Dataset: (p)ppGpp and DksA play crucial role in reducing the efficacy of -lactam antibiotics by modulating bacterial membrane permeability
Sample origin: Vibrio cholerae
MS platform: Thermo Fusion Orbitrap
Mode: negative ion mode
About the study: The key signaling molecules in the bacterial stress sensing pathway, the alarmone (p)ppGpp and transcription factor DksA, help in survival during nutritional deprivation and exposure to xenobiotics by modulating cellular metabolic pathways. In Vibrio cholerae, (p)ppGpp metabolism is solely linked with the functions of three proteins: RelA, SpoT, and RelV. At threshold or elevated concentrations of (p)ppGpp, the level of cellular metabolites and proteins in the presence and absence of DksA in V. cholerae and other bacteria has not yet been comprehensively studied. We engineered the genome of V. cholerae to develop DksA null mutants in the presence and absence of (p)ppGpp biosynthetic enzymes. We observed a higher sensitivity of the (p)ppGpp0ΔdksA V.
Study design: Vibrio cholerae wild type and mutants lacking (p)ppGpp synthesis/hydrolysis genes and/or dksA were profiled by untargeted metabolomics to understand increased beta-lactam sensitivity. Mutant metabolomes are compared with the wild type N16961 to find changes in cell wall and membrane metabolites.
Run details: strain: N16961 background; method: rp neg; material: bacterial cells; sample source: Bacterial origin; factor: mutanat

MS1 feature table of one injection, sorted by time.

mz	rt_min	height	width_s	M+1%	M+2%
173.5503	7.02	6.2e3	21	-	-
553.8746	7.02	5.7e3	12	-	-
193.9519	7.02	4.5e3	23	-	-
528.8432	7.02	4.5e3	48	-	-
159.9862	7.02	3.2e3	14	-	-
178.9937	7.02	3.2e3	12	-	-
422.1573	7.05	1.0e4	7	-	-
666.8419	7.05	4.3e3	14	-	-
424.9116	7.05	3.5e3	14	-	-
165.0192	7.08	3.2e4	11	-	-
154.0144	7.08	1.6e4	30	-	-
174.8287	7.08	4.5e3	37	-	-
452.8502	7.08	3.9e3	21	-	-
73.0293	7.08	3.4e3	12	-	-
279.8667	7.08	3.3e3	12	-	-
640.8402	7.08	3.2e3	21	-	-
117.0192	7.11	2.8e4	133	-	-
136.8630	7.11	5.8e3	30	-	-
123.0279	7.11	4.5e3	14	-	-
303.8964	7.11	4.1e3	28	-	-
289.9023	7.11	3.8e3	11	-	-
233.9308	7.14	1.0e4	50	-	-
349.9123	7.14	7.4e3	28	-	-
604.8721	7.14	4.2e3	27	-	-
387.8766	7.14	4.1e3	16	-	-
130.9574	7.14	3.5e3	19	-	-
384.2507	7.17	2.6e4	7	-	-
90.9925	7.17	1.4e4	16	-	-
92.0076	7.17	1.1e4	399	-	-
547.8567	7.17	5.1e3	57	-	-
256.8934	7.17	5.1e3	34	-	-
236.9992	7.17	4.8e3	11	-	-
307.0023	7.17	4.3e3	7	-	-
475.8375	7.17	3.7e3	14	-	-
168.9893	7.19	2.4e4	108	-	-
112.9996	7.19	1.2e4	12	-	-
277.8770	7.19	4.5e3	44	-	-
156.9296	7.22	5.0e3	21	-	-
233.8612	7.22	4.1e3	74	-	-
199.0601	7.22	3.9e3	21	-	-
444.2467	7.25	2.8e4	5	-	-
172.0979	7.25	2.1e4	9	-	-
114.9897	7.25	9.5e3	28	-	-
304.9868	7.25	4.7e3	16	-	-
379.9221	7.25	2.9e3	16	-	-
342.8966	7.25	2.8e3	14	-	-
212.9792	7.28	1.1e4	115	-	-
167.0349	7.28	9.3e3	12	-	-
215.0925	7.28	5.0e3	18	-	-
230.9000	7.28	4.4e3	83	-	-
222.9503	7.28	4.3e3	41	-	-
126.8808	7.28	3.9e3	46	-	-
112.9990	7.31	1.4e4	126	-	-
264.9346	7.31	7.6e3	147	-	-
173.1183	7.31	4.6e3	35	-	-
187.0612	7.34	5.5e3	7	-	-
174.8287	7.34	4.7e3	28	-	-
154.9741	7.37	2.9e4	135	-	-
148.9701	7.37	2.1e4	291	-	-
251.0596	7.37	6.6e3	9	-	-
272.9122	7.37	4.8e3	80	-	-
143.1076	7.37	4.6e3	34	-	-
234.9119	7.37	3.9e3	44	-	-
231.9436	7.40	1.3e4	231	-	-
204.9567	7.40	8.9e3	149	-	-
548.8738	7.40	6.0e3	51	-	-
198.9316	7.40	4.1e3	35	-	-
299.9312	7.40	3.7e3	16	-	-
401.8526	7.43	4.7e3	138	-	-
234.9835	7.43	4.5e3	14	-	-
146.9439	7.43	4.5e3	37	-	-
357.8898	7.43	4.4e3	25	-	-
592.8366	7.43	4.2e3	25	-	-
385.9390	7.43	3.6e3	48	-	-
640.8396	7.46	5.2e3	14	-	-
237.0357	7.46	4.3e3	14	-	-
125.0243	7.46	2.8e3	19	-	-
90.9955	7.49	1.0e4	55	-	-
123.0279	7.49	3.9e3	16	-	-
416.8470	7.49	3.8e3	11	-	-
180.9916	7.49	3.4e3	12	-	-
269.2125	7.49	3.3e3	16	-	-
91.0123	7.52	9.6e3	21	-	-
462.8790	7.52	9.0e3	136	-	-
184.9159	7.52	5.4e3	51	-	-
524.8490	7.52	4.5e3	35	-	-
321.9045	7.52	4.2e3	25	-	-
193.0354	7.52	4.0e3	35	-	-
236.9266	7.52	4.0e3	16	-	-
360.9746	7.52	3.6e3	14	-	-
464.8788	7.55	5.3e3	37	-	-
617.2242	7.55	3.6e3	48	-	-
359.1251	7.58	1.9e4	7	-	-
179.0349	7.58	1.0e4	23	-	-
387.1147	7.58	6.5e3	57	-	-
343.9790	7.58	4.6e3	19	-	-
300.9918	7.58	3.6e3	11	-	-
411.8814	7.61	1.0e4	167	-	-
264.9917	7.61	7.0e3	27	-	-
457.8797	7.61	5.6e3	19	-	-
389.8922	7.61	4.0e3	11	-	-
169.0505	7.61	2.8e3	21	-	-
91.0115	7.64	1.3e4	73	-	-
188.9980	7.64	1.0e4	89	-	-
191.0137	7.64	1.0e4	87	-	-
192.9589	7.64	6.8e3	69	-	-
200.9980	7.64	5.0e3	66	-	-
438.8741	7.64	4.4e3	96	-	-
229.1559	7.67	1.9e4	7	-	-
199.0976	7.67	7.2e3	23	-	-
204.9246	7.67	6.8e3	126	-	-
344.9115	7.67	5.8e3	103	-	-
187.9344	7.67	5.7e3	142	-	-
435.9060	7.67	4.1e3	34	-	-
182.9886	7.70	3.4e4	58	-	-
536.8845	7.70	5.4e3	58	-	-
267.0100	7.70	5.0e3	58	-	-
544.8620	7.70	4.7e3	78	-	-
470.8576	7.70	4.5e3	9	-	-
525.8667	7.70	3.7e3	14	-	-
154.9741	7.73	2.4e4	44	-	-
90.9955	7.73	8.6e3	19	-	-
233.0023	7.73	7.4e3	32	-	-
245.9844	7.73	6.2e3	37	-	-
553.8746	7.73	3.9e3	48	-	-
219.0306	7.76	1.1e4	12	-	-
200.9974	7.76	6.3e3	11	-	-
313.0118	7.76	5.6e3	11	-	-
128.9495	7.76	3.2e3	12	-	-
91.0143	7.79	1.7e4	32	-	-
228.9941	7.79	1.2e4	66	-	-
413.8816	7.79	4.9e3	128	-	-
172.8320	7.79	4.8e3	39	-	-
566.9032	7.79	4.4e3	30	-	-
151.0399	7.79	4.0e3	21	-	-
138.0195	7.81	3.3e4	9	-	-
497.3348	7.81	2.5e4	7	-	-
487.3060	7.81	1.9e4	7	-	-
90.9932	7.81	1.2e4	21	-	-
196.9843	7.81	1.1e4	55	-	-
317.0069	7.81	1.0e4	82	-	-
214.9946	7.81	1.0e4	32	-	-
320.8864	7.81	4.8e3	62	-	-
347.1350	7.81	4.8e3	9	-	-
460.8561	7.81	3.8e3	18	-	-
193.0506	7.81	3.4e3	14	-	-
168.9915	7.81	3.2e3	21	-	-
157.0869	7.84	1.1e4	44	-	-
476.8746	7.84	6.5e3	64	-	-
229.0105	7.84	5.1e3	30	-	-
182.8966	7.84	4.0e3	19	-	-
208.9366	7.87	1.5e4	202	-	-
162.9987	7.87	1.1e4	126	-	-
118.9924	7.87	6.5e3	112	-	-
461.8814	7.87	5.8e3	14	-	-
212.9982	7.87	4.6e3	14	-	-
155.0712	7.87	4.5e3	12	-	-
199.0000	7.90	1.5e4	30	-	-
127.0763	7.90	1.1e4	16	-	-
285.0006	7.90	9.0e3	82	-	-
343.9789	7.90	5.6e3	37	-	-
277.9907	7.90	5.0e3	18	-	-
281.0056	7.90	4.9e3	27	-	-
424.9116	7.90	4.7e3	43	-	-
640.8397	7.90	4.6e3	12	-	-
168.0302	7.93	1.4e4	14	-	-
292.0064	7.93	1.0e4	69	-	-
367.9186	7.93	6.9e3	74	-	-
249.9051	7.93	5.4e3	80	-	-
275.0160	7.93	4.7e3	19	-	-
126.9791	7.93	4.2e3	9	-	-
360.9746	7.93	4.1e3	18	-	-
149.0030	7.93	3.9e3	18	-	-
385.8800	7.96	9.3e3	94	-	-
367.9067	7.96	8.4e3	43	-	-
332.9221	7.96	8.0e3	101	-	-
400.9096	7.96	7.0e3	177	-	-
402.9850	7.96	5.5e3	12	-	-
485.8872	7.96	5.1e3	122	-	-
598.8543	7.96	4.9e3	128	-	-
147.0298	7.96	4.0e3	14	-	-
90.9954	7.99	1.2e4	16	-	-
299.0162	7.99	7.3e3	58	-	-
324.0125	7.99	6.7e3	18	-	-
201.1133	7.99	5.7e3	19	-	-
128.9967	7.99	4.6e3	12	-	-
186.9824	7.99	4.2e3	28	-	-
269.1033	8.02	2.1e4	7	-	-
91.0143	8.02	1.4e4	11	-	-
453.8676	8.02	1.0e4	74	-	-
181.9174	8.02	8.9e3	186	-	-
242.9898	8.02	8.7e3	59	-	-
236.9993	8.02	6.2e3	64	-	-
230.9000	8.02	5.9e3	28	-	-
169.0081	8.02	5.7e3	28	-	-
718.8556	8.02	5.0e3	18	-	-
463.8962	8.05	1.8e4	163	-	-
232.9148	8.05	1.4e4	158	-	-
224.9992	8.05	8.2e3	60	-	-
172.9578	8.05	7.1e3	115	-	-
174.8290	8.05	5.2e3	32	-	-
216.9930	8.08	1.7e4	12	-	-
152.9968	8.08	1.5e4	12	-	-
147.9628	8.08	1.4e4	269	-	-
143.0712	8.08	1.4e4	87	-	-
257.9191	8.08	8.9e3	96	-	-
343.8938	8.08	7.3e3	119	-	-
117.9189	8.08	5.1e3	28	-	-
103.9763	8.08	5.0e3	11	-	-
223.0200	8.11	2.3e4	46	-	-
286.9963	8.11	2.1e4	78	-	-
197.0455	8.11	1.7e4	7	-	-
153.0556	8.11	1.7e4	5	-	-
236.9793	8.11	1.5e4	21	-	-
269.0056	8.11	9.4e3	85	-	-
154.9924	8.11	8.7e3	48	-	-
262.9951	8.11	6.3e3	25	-	-
260.0046	8.11	5.5e3	71	-	-
103.9200	8.11	4.8e3	18	-	-
183.0047	8.14	1.8e4	7	-	-
548.2001	8.14	1.4e4	7	-	-
507.1864	8.14	1.1e4	11	-	-
185.0819	8.14	9.9e3	209	-	-
193.0093	8.14	8.7e3	35	-	-
205.0294	8.14	6.6e3	55	-	-
234.9119	8.14	5.5e3	57	-	-
243.9470	8.14	5.5e3	82	-	-
211.0000	8.17	2.5e4	71	-	-
297.1345	8.17	1.7e4	9	-	-
504.8647	8.17	1.1e4	101	-	-
361.9695	8.17	4.1e3	16	-	-
394.8911	8.20	2.1e4	263	-	-
531.8836	8.20	1.5e4	145	-	-
254.9899	8.20	1.2e4	76	-	-
277.9951	8.20	1.1e4	44	-	-
248.9794	8.20	6.8e3	12	-	-
227.9669	8.20	6.6e3	53	-	-
142.9924	8.20	6.3e3	48	-	-
444.8913	8.20	5.5e3	73	-	-
221.0043	8.23	1.4e4	62	-	-
173.0030	8.23	8.6e3	59	-	-
302.9912	8.23	8.5e3	58	-	-
193.0507	8.23	7.7e3	11	-	-
164.0352	8.23	7.7e3	12	-	-
224.9793	8.23	7.5e3	30	-	-
327.9213	8.26	2.3e4	170	-	-
207.0050	8.26	1.5e4	87	-	-
282.9410	8.26	1.1e4	110	-	-
229.0101	8.26	8.3e3	18	-	-
213.0156	8.26	8.0e3	32	-	-
321.9969	8.26	7.6e3	18	-	-
554.8908	8.26	7.3e3	74	-	-
480.8863	8.26	6.9e3	50	-	-
198.9227	8.26	6.4e3	121	-	-
316.8748	8.26	6.2e3	172	-	-
395.9088	8.29	2.6e4	160	-	-
175.9594	8.29	1.3e4	238	-	-
257.0055	8.29	9.9e3	59	-	-
237.0357	8.29	8.9e3	35	-	-
317.8925	8.29	8.2e3	94	-	-
440.8892	8.29	7.2e3	85	-	-
361.0130	8.29	6.8e3	32	-	-
479.8692	8.29	6.3e3	103	-	-
667.8588	8.29	4.7e3	53	-	-
91.0143	8.32	1.5e4	21	-	-
372.9018	8.32	9.1e3	59	-	-
498.9161	8.32	8.7e3	53	-	-
298.8875	8.32	7.9e3	67	-	-
331.0224	8.32	7.5e3	67	-	-
185.0031	8.32	6.2e3	20	-	-
424.9117	8.32	4.6e3	14	-	-
230.9890	8.35	9.8e3	25	-	-
291.9863	8.35	8.9e3	20	-	-
292.0109	8.35	7.7e3	55	-	-
293.9822	8.35	5.2e3	9	-	-
208.9843	8.38	2.6e4	21	-	-
349.0131	8.38	1.4e4	78	-	-
325.9883	8.38	9.8e3	27	-	-
599.8712	8.38	9.1e3	129	-	-
393.9758	8.38	7.5e3	20	-	-
521.8549	8.38	7.0e3	82	-	-
206.9887	8.41	3.4e4	18	-	-
304.9868	8.41	3.0e4	55	-	-
293.0068	8.41	2.8e4	25	-	-
309.9969	8.41	2.6e4	23	-	-
261.0168	8.41	1.4e4	30	-	-
243.1239	8.41	1.2e4	7	-	-
288.9367	8.41	9.7e3	75	-	-
282.9779	8.41	8.6e3	23	-	-
422.9911	8.41	8.4e3	20	-	-
235.0200	8.41	7.5e3	37	-	-
159.1026	8.41	6.1e3	372	-	-
268.9852	8.44	3.1e4	34	-	-
204.9894	8.44	2.3e4	32	-	-
319.0387	8.44	1.9e4	59	-	-
175.9687	8.44	1.8e4	250	-	-
289.0120	8.44	1.2e4	62	-	-
166.9243	8.44	1.1e4	190	-	-
281.0054	8.44	1.0e4	25	-	-
347.0338	8.44	8.8e3	41	-	-
90.9956	8.44	8.0e3	11	-	-
427.0048	8.44	6.2e3	23	-	-
164.9272	8.46	2.8e4	257	-	-
469.9131	8.46	2.7e4	147	-	-
190.9937	8.46	2.2e4	37	-	-
255.9220	8.46	2.1e4	170	-	-
333.0183	8.46	2.1e4	67	-	-
334.9976	8.46	1.7e4	57	-	-
272.9805	8.46	1.5e4	39	-	-
170.9874	8.46	1.4e4	66	-	-
418.9160	8.46	1.4e4	172	-	-
412.8990	8.46	9.8e3	80	-	-
277.0087	8.46	9.2e3	27	-	-
354.0030	8.46	9.1e3	41	-	-
255.1240	8.46	9.1e3	14	-	-
408.8872	8.46	8.0e3	101	-	-
393.8940	8.46	7.9e3	66	-	-
103.9763	8.46	6.9e3	14	-	-
269.0420	8.46	6.2e3	50	-	-
319.0026	8.49	2.6e4	64	-	-
236.9957	8.49	2.0e4	53	-	-
186.9988	8.49	1.7e4	62	-	-
205.0094	8.49	1.3e4	71	-	-
352.9880	8.49	1.3e4	51	-	-
214.9938	8.49	8.6e3	16	-	-
146.9828	8.49	8.3e3	18	-	-
192.9588	8.49	8.0e3	12	-	-
364.9881	8.49	7.3e3	27	-	-
337.0131	8.49	7.0e3	39	-	-
545.2291	8.49	6.9e3	16	-	-
154.9327	8.49	6.9e3	62	-	-
656.8856	8.49	5.8e3	20	-	-
360.2394	8.52	1.6e4	11	-	-
311.9438	8.52	1.5e4	105	-	-
381.0195	8.52	1.4e4	62	-	-
225.0156	8.52	8.4e3	46	-	-
307.0026	8.55	2.6e4	37	-	-
274.9962	8.55	2.3e4	35	-	-
255.0263	8.55	2.0e4	51	-	-
321.0183	8.55	1.5e4	44	-	-
301.0121	8.55	1.3e4	76	-	-
251.0114	8.55	1.1e4	48	-	-
650.8686	8.55	8.7e3	66	-	-
346.9975	8.55	8.2e3	46	-	-
315.8777	8.55	7.1e3	96	-	-
576.8639	8.55	7.0e3	90	-	-
248.9793	8.55	6.7e3	14	-	-
286.9762	8.58	2.5e4	23	-	-
257.0019	8.58	2.0e4	46	-	-
233.0044	8.58	1.3e4	44	-	-
199.0976	8.58	8.1e3	7	-	-
451.0227	8.58	7.9e3	23	-	-
146.9873	8.58	6.8e3	34	-	-
249.9050	8.58	6.2e3	9	-	-
300.9915	8.61	3.0e4	30	-	-
325.0134	8.61	1.9e4	20	-	-
447.1300	8.61	1.9e4	7	-	-
174.9987	8.61	1.8e4	12	-	-
543.2133	8.61	1.8e4	80	-	-
243.0062	8.61	1.7e4	55	-	-
287.0326	8.61	1.7e4	64	-	-
342.0081	8.61	1.4e4	43	-	-
355.0038	8.61	1.3e4	34	-	-
396.8913	8.61	1.2e4	114	-	-
315.0276	8.61	1.1e4	43	-	-
304.9141	8.61	1.0e4	128	-	-
371.9934	8.61	9.9e3	28	-	-
554.8909	8.61	8.3e3	23	-	-
362.8756	8.61	6.6e3	11	-	-
227.9668	8.61	6.2e3	12	-	-
595.8596	8.61	6.1e3	67	-	-
365.0245	8.64	1.7e4	57	-	-
281.0058	8.64	9.2e3	16	-	-
387.1147	8.64	5.9e3	9	-	-
223.0000	8.67	3.2e4	55	-	-
383.0151	8.67	3.0e4	52	-	-
152.0352	8.67	2.6e4	12	-	-
271.0012	8.67	2.4e4	73	-	-
582.8810	8.67	1.8e4	128	-	-
278.9912	8.67	1.8e4	11	-	-
195.0050	8.67	1.7e4	14	-	-
170.8708	8.67	1.0e4	83	-	-
405.0006	8.67	9.3e3	51	-	-
364.8780	8.67	8.7e3	51	-	-
454.9977	8.67	7.9e3	27	-	-
477.0019	8.67	7.5e3	7	-	-
217.0094	8.67	6.5e3	12	-	-
294.9988	8.70	2.6e4	23	-	-
350.9285	8.70	1.9e4	161	-	-
263.0122	8.70	1.6e4	50	-	-
285.0168	8.70	1.5e4	48	-	-
265.0108	8.70	1.5e4	43	-	-
253.0106	8.70	1.4e4	51	-	-
301.0482	8.70	1.1e4	41	-	-
313.8808	8.70	8.7e3	101	-	-
447.9187	8.70	6.7e3	11	-	-
530.8666	8.70	6.1e3	163	-	-
369.0355	8.73	3.3e4	39	-	-
339.0088	8.73	3.0e4	44	-	-
269.0020	8.73	2.5e4	59	-	-
